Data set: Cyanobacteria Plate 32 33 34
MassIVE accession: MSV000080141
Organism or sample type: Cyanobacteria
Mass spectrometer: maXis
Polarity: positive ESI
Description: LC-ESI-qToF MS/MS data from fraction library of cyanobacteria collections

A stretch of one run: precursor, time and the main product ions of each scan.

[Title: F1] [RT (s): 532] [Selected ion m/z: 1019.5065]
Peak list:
(227.0831, 100)
(135.0801, 57)
(229.0805, 47)
(325.1791, 47)
(265.1780, 41)
(549.3206, 39)
(795.3646, 19)
(511.2239, 18)
(228.0872, 18)
(550.3208, 16)

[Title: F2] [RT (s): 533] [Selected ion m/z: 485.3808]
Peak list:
(485.3825, 100)
(135.0809, 14)
(254.1008, 12)
(172.0973, 9)
(183.0911, 8)
(483.3598, 6)
(265.1838, 6)
(229.1561, 5)
(482.1865, 5)

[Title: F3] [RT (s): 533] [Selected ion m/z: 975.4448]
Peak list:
(227.0847, 100)
(325.1794, 76)
(135.0807, 49)
(209.1175, 40)
(326.1804, 32)
(229.0836, 29)
(975.4449, 22)
(327.1925, 19)
(228.0847, 16)
(173.0943, 14)

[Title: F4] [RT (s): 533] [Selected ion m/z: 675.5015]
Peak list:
(675.5032, 100)
(581.2838, 6)
(582.2886, 5)
(583.3022, 4)
(135.0801, 3)
(326.1825, 3)
(673.3941, 3)
(672.5511, 2)
(173.0944, 2)
(255.2090, 2)

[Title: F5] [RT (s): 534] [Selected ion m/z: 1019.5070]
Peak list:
(227.0833, 100)
(325.1824, 49)
(135.0813, 46)
(265.1808, 33)
(549.3201, 26)
(228.0873, 24)
(795.3682, 21)
(511.2218, 17)
(513.2238, 15)
(550.3237, 14)

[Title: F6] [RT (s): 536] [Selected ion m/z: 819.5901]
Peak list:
(200.1643, 100)
(441.1264, 32)
(819.5905, 27)
(172.1152, 24)
(439.1338, 23)
(201.1682, 17)
(443.1385, 12)
(116.0506, 10)
(816.6402, 8)
(156.1368, 8)

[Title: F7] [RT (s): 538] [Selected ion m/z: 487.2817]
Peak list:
(487.2802, 100)
(485.3799, 90)
(131.0841, 9)
(341.1743, 8)
(155.0836, 7)
(169.1041, 6)
(267.1029, 6)
(211.1101, 6)
(149.0949, 5)
(239.1041, 5)

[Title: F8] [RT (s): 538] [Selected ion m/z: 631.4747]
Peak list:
(631.4736, 100)
(254.1004, 10)
(500.2235, 9)
(135.0790, 8)
(499.2134, 5)
(498.2086, 5)
(488.2739, 5)
(629.3268, 5)

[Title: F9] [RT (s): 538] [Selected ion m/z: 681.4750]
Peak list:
(309.2047, 100)
(267.1583, 83)
(135.0805, 61)
(187.1128, 60)
(321.2060, 56)
(173.0962, 53)
(155.0695, 52)
(221.1221, 47)
(136.0856, 44)
(310.2059, 44)

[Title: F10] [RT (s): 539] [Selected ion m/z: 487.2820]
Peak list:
(487.2812, 100)
(485.3808, 48)
(221.0910, 6)
(341.1704, 6)
(285.1098, 3)
(239.1004, 3)

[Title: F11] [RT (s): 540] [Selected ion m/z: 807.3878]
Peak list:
(415.1891, 100)
(172.1156, 27)
(416.1907, 18)
(417.1857, 15)
(116.0535, 8)

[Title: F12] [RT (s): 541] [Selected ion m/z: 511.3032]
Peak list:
(511.3026, 100)
(135.0815, 13)
(305.1655, 9)
(163.0911, 6)
(305.6692, 6)
(95.0545, 6)
(375.1579, 4)
(457.2319, 4)

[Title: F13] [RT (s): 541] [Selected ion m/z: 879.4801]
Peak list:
(415.1880, 100)
(416.1931, 37)
(172.1153, 26)
(487.2795, 24)
(417.1838, 22)
(488.2849, 9)
(487.3447, 9)
(116.0510, 8)
(877.5317, 7)
(280.2091, 7)

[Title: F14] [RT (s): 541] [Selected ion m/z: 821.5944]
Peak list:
(821.5953, 100)
(431.1623, 20)
(415.1862, 18)
(819.5689, 11)
(145.1026, 10)
(117.0910, 8)
(817.6381, 8)
(174.1101, 8)
(200.1629, 7)
(432.1689, 6)

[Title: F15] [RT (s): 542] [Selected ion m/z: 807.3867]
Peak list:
(415.1891, 100)
(172.1161, 40)
(416.1907, 18)
(417.1857, 15)
(116.0529, 13)

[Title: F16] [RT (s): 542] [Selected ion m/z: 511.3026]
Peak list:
(511.3034, 100)
(135.0803, 8)
(509.5888, 3)

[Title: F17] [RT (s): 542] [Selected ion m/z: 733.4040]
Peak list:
(733.4050, 100)
(415.1884, 14)
(233.0919, 10)
(416.1866, 9)
(603.2677, 7)
(541.3203, 7)
(319.1633, 6)
(677.3360, 6)
(116.0509, 5)
(523.3041, 5)

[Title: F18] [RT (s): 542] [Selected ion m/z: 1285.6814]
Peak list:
(493.2584, 100)
(265.1792, 92)
(135.0800, 87)
(209.1173, 80)
(325.1799, 78)
(549.3201, 61)
(494.2620, 36)
(550.3217, 28)
(266.1812, 28)
(777.3929, 27)

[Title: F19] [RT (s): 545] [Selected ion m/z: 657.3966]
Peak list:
(657.3977, 100)
(135.0797, 10)
(567.3063, 7)
(415.1905, 6)
(253.1262, 5)
(147.0806, 5)
(167.0996, 5)
(221.1238, 4)

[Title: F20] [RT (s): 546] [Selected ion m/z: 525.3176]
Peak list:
(525.3163, 100)
(522.5961, 34)
(523.6009, 13)
(507.4233, 10)
(181.0511, 7)
(172.0922, 6)

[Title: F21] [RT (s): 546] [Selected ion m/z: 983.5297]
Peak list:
(135.0804, 100)
(325.1802, 48)
(265.1807, 37)
(191.1075, 30)
(173.0960, 28)
(983.5248, 28)
(285.1482, 25)
(133.0636, 17)
(326.1837, 15)
(209.1184, 11)

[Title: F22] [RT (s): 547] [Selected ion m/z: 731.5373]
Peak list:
(200.1636, 100)
(731.5356, 34)
(714.5141, 14)
(201.1669, 11)
(233.0913, 10)
(637.3516, 8)
(715.5173, 7)
(219.1578, 6)
(277.2206, 6)
(156.1388, 5)

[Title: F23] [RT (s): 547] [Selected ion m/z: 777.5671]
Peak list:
(777.5688, 100)
(200.1656, 8)
(399.2071, 4)
(773.6079, 4)
(774.6129, 4)
(535.3319, 4)
(415.1887, 4)
(511.2910, 4)
(416.1837, 3)
(289.1713, 3)

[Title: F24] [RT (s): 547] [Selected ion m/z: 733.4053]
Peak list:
(733.4042, 100)
(200.1644, 60)
(731.5357, 14)
(233.0926, 12)
(201.1682, 9)
(319.1686, 8)
(591.2646, 7)
(541.3083, 6)
(177.0285, 5)
(135.0818, 5)

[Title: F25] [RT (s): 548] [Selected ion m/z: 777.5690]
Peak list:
(777.5714, 100)
(200.1635, 11)
(184.0768, 9)
(773.6251, 8)
(147.1208, 8)
(145.0977, 8)
(172.1109, 7)
(415.1818, 6)
(611.2936, 5)
(135.0815, 5)

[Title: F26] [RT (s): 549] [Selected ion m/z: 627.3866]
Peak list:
(627.3862, 100)
(625.2846, 8)
(625.3633, 8)
(624.3934, 6)
(321.2004, 5)
(624.2969, 5)
(173.0968, 5)
(625.4093, 5)
(175.1315, 4)

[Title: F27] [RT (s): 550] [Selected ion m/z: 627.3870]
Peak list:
(627.3865, 100)
(624.2859, 7)
(625.2911, 5)
(147.0815, 4)
(183.2117, 3)
(623.8882, 3)
(209.1178, 3)
(547.2504, 3)
(624.0392, 2)
(223.1251, 2)

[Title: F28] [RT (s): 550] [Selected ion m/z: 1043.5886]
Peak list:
(265.1792, 100)
(251.1634, 90)
(135.0807, 77)
(209.1157, 61)
(325.1810, 48)
(493.2563, 29)
(833.4592, 27)
(549.3220, 26)
(173.0967, 24)
(535.3080, 23)

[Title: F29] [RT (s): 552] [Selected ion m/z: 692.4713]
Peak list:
(692.4696, 100)
(200.1662, 8)
(201.1681, 5)
(672.5031, 4)
(202.1678, 4)
(689.5113, 3)
(627.3849, 3)
(628.3882, 3)
(135.0803, 3)
(357.2466, 3)

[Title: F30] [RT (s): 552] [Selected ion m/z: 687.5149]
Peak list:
(200.1649, 100)
(670.4861, 30)
(687.5142, 26)
(201.1678, 16)
(671.4901, 9)
(685.4263, 8)
(156.1381, 8)
(155.0694, 5)
(144.1011, 4)

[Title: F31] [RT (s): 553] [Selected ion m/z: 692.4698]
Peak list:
(692.4707, 100)
(689.5172, 12)
(175.1311, 9)
(200.1629, 7)
(627.3878, 5)
(361.2727, 4)
(202.1692, 4)
(161.1259, 4)
(690.5258, 4)
(135.0788, 4)

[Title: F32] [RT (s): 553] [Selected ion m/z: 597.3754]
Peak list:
(597.3763, 100)
(142.1575, 31)
(143.1636, 11)
(163.0709, 7)
(257.1165, 7)
(447.2328, 7)
(419.2214, 7)
(135.0816, 5)
(496.1560, 5)

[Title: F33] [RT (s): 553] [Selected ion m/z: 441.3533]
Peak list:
(441.3545, 100)
(209.1199, 12)
(237.0898, 5)
(135.0832, 4)

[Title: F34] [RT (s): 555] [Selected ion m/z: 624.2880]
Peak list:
(622.0254, 100)
(624.2875, 70)
(545.2531, 48)
(221.1171, 45)
(546.2577, 24)
(605.2737, 24)
(209.1182, 23)
(265.1784, 22)
(135.0811, 22)
(573.2505, 21)

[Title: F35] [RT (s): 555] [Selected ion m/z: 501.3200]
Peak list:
(223.1329, 100)
(149.0960, 98)
(265.1803, 62)
(135.0804, 39)
(224.1358, 22)
(319.2238, 20)
(499.3994, 13)
(175.1127, 11)
(150.0959, 11)
(266.1851, 10)

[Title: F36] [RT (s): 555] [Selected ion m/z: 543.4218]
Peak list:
(543.4203, 100)
(319.2285, 6)
(265.1782, 6)

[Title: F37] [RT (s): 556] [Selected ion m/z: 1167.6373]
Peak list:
(1167.6378, 100)
(309.2069, 16)
(135.0797, 14)
(310.2063, 6)
(1146.6598, 5)
(597.3718, 5)
(173.0928, 5)
(325.1805, 4)
(594.3486, 4)
(1164.6560, 4)

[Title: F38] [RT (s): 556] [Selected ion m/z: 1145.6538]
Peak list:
(309.2057, 100)
(135.0801, 50)
(325.1800, 46)
(1145.6545, 28)
(173.0953, 26)
(593.3454, 24)
(877.4853, 22)
(310.2091, 16)
(191.1063, 13)
(326.1816, 13)

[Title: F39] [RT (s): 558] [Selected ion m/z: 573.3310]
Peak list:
(135.0806, 100)
(305.1644, 72)
(191.1059, 31)
(173.0948, 30)
(163.0940, 23)
(371.1934, 23)
(439.2472, 21)
(325.1803, 17)
(285.1473, 16)
(229.1180, 13)

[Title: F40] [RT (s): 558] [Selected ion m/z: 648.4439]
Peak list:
(648.4432, 100)
(645.4807, 9)
(269.2445, 8)
(193.0127, 7)
(646.4891, 6)
(646.2998, 6)
(201.1696, 5)
(536.3256, 5)
(424.2150, 5)
(645.3904, 4)

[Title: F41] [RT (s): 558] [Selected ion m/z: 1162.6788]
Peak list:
(309.2044, 100)
(1159.5533, 59)
(325.1789, 43)
(173.0951, 36)
(1160.5557, 32)
(135.0799, 30)
(593.3515, 24)
(326.1785, 22)
(1146.6603, 17)
(310.2072, 16)

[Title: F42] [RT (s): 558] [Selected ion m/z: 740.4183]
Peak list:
(740.4181, 100)
(535.3231, 93)
(536.3292, 49)
(567.2942, 12)
(537.3326, 8)
(431.2766, 8)
(511.3150, 7)
(320.2335, 6)
(431.3120, 6)
(175.1003, 5)

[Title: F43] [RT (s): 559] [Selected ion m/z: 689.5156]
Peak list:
(689.5166, 100)
(200.1657, 19)
(687.5287, 10)
(357.2401, 9)
(353.2993, 8)
(135.0804, 7)
(157.1238, 6)
(687.3469, 6)
(686.3972, 5)
(389.2397, 5)

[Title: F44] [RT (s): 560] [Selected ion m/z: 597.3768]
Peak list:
(597.3763, 100)
(142.1603, 3)
(135.0808, 3)
(268.1141, 2)
(186.1129, 2)
(353.3019, 1)
(265.1757, 1)
(230.1530, 1)
(266.1780, 1)
(213.0898, 1)

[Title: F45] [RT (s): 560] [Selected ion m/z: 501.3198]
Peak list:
(265.1808, 100)
(135.0810, 75)
(149.0962, 32)
(223.1328, 28)
(266.1818, 20)
(175.1106, 17)
(173.0968, 17)
(277.1790, 15)
(279.1943, 14)
(107.0493, 10)

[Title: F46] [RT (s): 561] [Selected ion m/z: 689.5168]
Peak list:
(689.5169, 100)
(200.1617, 23)
(357.2406, 9)
(173.1159, 6)
(687.4977, 5)
(183.1166, 5)
(353.3025, 4)
(166.0952, 4)
(161.1131, 3)

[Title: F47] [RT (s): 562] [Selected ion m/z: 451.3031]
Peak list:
(451.3022, 100)
(433.3859, 4)

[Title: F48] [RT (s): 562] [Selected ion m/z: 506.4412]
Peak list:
(489.4148, 100)
(490.4175, 34)
(239.1454, 31)
(281.1116, 14)
(506.4407, 13)
(133.0858, 9)
(178.1140, 8)
(355.1907, 8)
(177.1089, 7)
(211.1109, 7)

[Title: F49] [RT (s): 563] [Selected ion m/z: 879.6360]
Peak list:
(451.3013, 100)
(879.6329, 42)
(452.3076, 28)
(175.1317, 11)
(452.3511, 9)
(875.5681, 8)
(453.3101, 8)
(877.5047, 7)
(875.7105, 6)
(876.4383, 6)

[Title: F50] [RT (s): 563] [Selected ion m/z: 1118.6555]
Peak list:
(265.1800, 100)
(135.0803, 65)
(325.1787, 60)
(309.2045, 50)
(173.0941, 34)
(549.3213, 29)
(609.3185, 28)
(1118.6570, 25)
(1102.6324, 20)
(1101.6307, 20)

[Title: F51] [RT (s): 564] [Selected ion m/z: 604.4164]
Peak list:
(604.4191, 100)
(601.4653, 8)
(151.1343, 5)
(241.1259, 4)
(602.4706, 4)
(431.2711, 4)
(492.3017, 4)
(299.1690, 4)
(601.3876, 3)
(117.0668, 3)

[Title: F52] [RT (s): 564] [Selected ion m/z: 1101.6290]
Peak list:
(265.1795, 100)
(135.0800, 65)
(325.1802, 55)
(309.2056, 41)
(549.3176, 27)
(173.0960, 27)
(593.3450, 25)
(266.1819, 23)
(877.4880, 17)
(609.3206, 15)

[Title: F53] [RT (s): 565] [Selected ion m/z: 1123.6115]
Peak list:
(1123.6116, 100)
(135.0802, 12)
(325.1768, 12)
(265.1796, 10)
(309.2031, 8)
(550.3181, 7)
(833.4594, 7)
(593.3386, 5)
(1119.6472, 5)
(191.1063, 5)

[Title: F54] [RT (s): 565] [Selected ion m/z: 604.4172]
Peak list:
(604.4178, 100)
(601.4667, 14)
(285.1540, 5)
(602.3531, 5)
(200.1688, 5)
(602.4771, 4)
(505.3308, 4)
(588.5250, 4)

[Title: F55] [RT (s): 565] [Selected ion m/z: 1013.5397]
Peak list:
(209.1172, 100)
(265.1791, 92)
(325.1794, 92)
(135.0803, 90)
(221.1154, 37)
(326.1828, 33)
(327.1918, 24)
(266.1834, 21)
(609.3179, 20)
(1013.5438, 19)

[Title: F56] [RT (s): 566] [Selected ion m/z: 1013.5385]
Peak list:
(325.1806, 100)
(135.0802, 94)
(209.1165, 87)
(265.1798, 57)
(326.1843, 25)
(221.1181, 22)
(609.3205, 17)
(1013.5366, 14)
(327.1926, 13)
(136.0840, 13)

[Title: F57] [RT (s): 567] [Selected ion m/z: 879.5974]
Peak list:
(216.1415, 100)
(879.5958, 15)
(217.1454, 13)
(423.3415, 6)
(218.1423, 5)

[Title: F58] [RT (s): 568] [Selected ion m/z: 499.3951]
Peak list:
(499.3967, 100)
(265.1795, 33)
(135.0800, 12)
(149.1005, 7)
(223.1304, 6)
(263.1647, 4)
(407.2581, 4)
(107.0499, 4)

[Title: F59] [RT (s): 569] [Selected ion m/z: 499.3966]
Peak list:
(499.3973, 100)
(265.1793, 7)
(149.0948, 5)
(223.1303, 4)
(135.0809, 4)
(191.1080, 4)
(319.2301, 3)
(205.1220, 3)
(266.1865, 3)
(279.2066, 3)

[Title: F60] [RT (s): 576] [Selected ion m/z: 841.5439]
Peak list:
(841.5417, 100)
(219.1746, 13)
(837.5917, 11)
(838.5938, 8)
(163.1125, 6)
(250.1531, 5)
(220.1755, 5)
(193.0831, 5)
(221.1783, 3)
(423.3491, 3)
